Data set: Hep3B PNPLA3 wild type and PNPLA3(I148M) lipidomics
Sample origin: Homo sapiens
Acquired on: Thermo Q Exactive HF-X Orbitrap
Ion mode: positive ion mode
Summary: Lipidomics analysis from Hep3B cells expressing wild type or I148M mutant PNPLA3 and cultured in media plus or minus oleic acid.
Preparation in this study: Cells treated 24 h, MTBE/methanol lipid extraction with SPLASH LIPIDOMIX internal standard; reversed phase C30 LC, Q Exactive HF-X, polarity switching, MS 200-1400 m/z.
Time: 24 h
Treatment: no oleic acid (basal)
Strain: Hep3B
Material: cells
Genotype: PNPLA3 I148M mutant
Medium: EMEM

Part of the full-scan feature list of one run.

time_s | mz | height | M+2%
1268 | 960.8573 | 1.6e7 | 21
1268 | 1817.6469 | 1.5e7 | 72
1268 | 925.7620 | 7.6e6 | 30
1269 | 904.8327 | 1.4e9 | 22
1269 | 1791.6328 | 4.5e7 | 82
1270 | 928.8323 | 9.7e7 | -
1270 | 603.5346 | 1.5e7 | -
1271 | 605.5501 | 5.9e7 | 9
1271 | 1765.6173 | 5.8e7 | 78
1273 | 878.8170 | 2.1e9 | 20
1273 | 1739.6011 | 9.5e7 | 83
1273 | 577.5188 | 5.0e7 | -
1273 | 883.7722 | 2.7e7 | 20
1273 | 934.8435 | 9.6e6 | 22
1274 | 579.5345 | 1.1e8 | 9
1274 | 1713.5854 | 7.1e7 | 78
1275 | 852.8014 | 1.5e9 | 18
1275 | 1687.5696 | 6.1e7 | 68
1275 | 551.5032 | 5.0e7 | 10
1276 | 857.7564 | 2.8e7 | 20
1276 | 908.8258 | 1.1e7 | 20
1276 | 1501.3858 | 7.3e6 | 55
1278 | 666.6188 | 2.5e7 | 17
1278 | 1263.1717 | 1.4e7 | 52
1279 | 369.3514 | 2.1e8 | 5
1279 | 1289.1878 | 1.5e7 | 51
1279 | 1211.1404 | 1.4e7 | 45
1280 | 692.6339 | 5.1e7 | 14
1280 | 944.8639 | 3.2e7 | 30
1280 | 1341.2196 | 7.5e6 | 46
1281 | 982.8795 | 4.1e7 | -
1281 | 1367.2346 | 7.3e6 | 60
1281 | 867.8205 | 4.3e7 | -
1282 | 918.8486 | 1.8e8 | 22
1282 | 956.8640 | 6.5e7 | 25
1282 | 718.6492 | 2.9e7 | 17
1282 | 923.8039 | 8.3e6 | 21
1283 | 1006.8797 | 1.3e7 | -
1285 | 892.8330 | 3.6e8 | 21
1285 | 897.7879 | 1.9e7 | 20
1285 | 948.8582 | 8.1e6 | 20
1287 | 1008.8947 | 2.3e7 | 25
1288 | 866.8172 | 2.8e8 | 19
1288 | 871.7725 | 1.4e7 | 15
1289 | 980.8638 | 9.3e6 | -
1289 | 1291.2031 | 8.8e6 | 43
1290 | 1381.2506 | 1.8e7 | 56
1290 | 749.6203 | 1.2e7 | 15
1291 | 744.6652 | 4.3e8 | 16
1291 | 369.3514 | 3.5e8 | 4
1291 | 1471.2969 | 1.0e8 | 61
1292 | 958.8793 | 9.6e7 | 27
1292 | 984.8851 | 1.6e7 | -
1293 | 1659.4958 | 7.6e6 | 88
1294 | 932.8639 | 4.8e8 | 23
1294 | 1497.3119 | 7.6e6 | 78
1295 | 770.6807 | 4.1e7 | 21
1295 | 937.8195 | 1.5e7 | 22
1297 | 956.8637 | 2.0e7 | -
1297 | 685.6239 | 1.8e7 | -
1297 | 633.5811 | 1.1e7 | 12
1297 | 985.8939 | 9.2e6 | 13
1297 | 1821.6793 | 8.8e6 | 86
1298 | 906.8484 | 9.3e8 | 22
1298 | 911.8033 | 3.2e7 | 21
1298 | 1795.6635 | 2.2e7 | 79
1298 | 605.5500 | 2.0e7 | -
1298 | 962.8730 | 1.6e7 | 25
1298 | 927.7767 | 8.8e6 | 28
1299 | 1769.6481 | 2.0e7 | 80
1300 | 880.8329 | 9.7e8 | 20
1300 | 579.5344 | 4.4e7 | 10
1300 | 885.7881 | 3.2e7 | 17
1300 | 607.5658 | 2.6e7 | 12
1300 | 1743.6318 | 2.5e7 | 73
1300 | 936.8582 | 1.5e7 | 25
1300 | 901.7631 | 8.6e6 | 25
1302 | 1538.4773 | 9.7e6 | 59
1303 | 1333.3221 | 1.4e8 | 48
1303 | 1332.3160 | 1.5e7 | -
1304 | 675.6777 | 8.1e7 | 11
1304 | 1983.9249 | 2.4e7 | 85
1304 | 1026.9953 | 1.1e7 | 31
1304 | 1309.2518 | 9.4e6 | 37
1305 | 1326.2784 | 2.4e8 | 47
1305 | 1976.8814 | 3.7e7 | 105
1305 | 1325.2718 | 1.5e7 | -
1305 | 215.1795 | 8.3e6 | -
1306 | 369.3514 | 1.2e9 | 4
1306 | 668.6340 | 1.5e8 | 12
1306 | 1019.9518 | 2.4e7 | 39
1306 | 243.2107 | 1.3e7 | -
1306 | 257.2263 | 1.2e7 | -
1306 | 259.2420 | 1.1e7 | -
1306 | 287.2733 | 9.5e6 | -
1307 | 1319.2350 | 2.9e8 | 50
1307 | 1969.8362 | 4.2e7 | -
1307 | 1302.2070 | 9.5e6 | 58
1307 | 946.8795 | 1.7e7 | 24
1308 | 694.6497 | 2.5e7 | 14
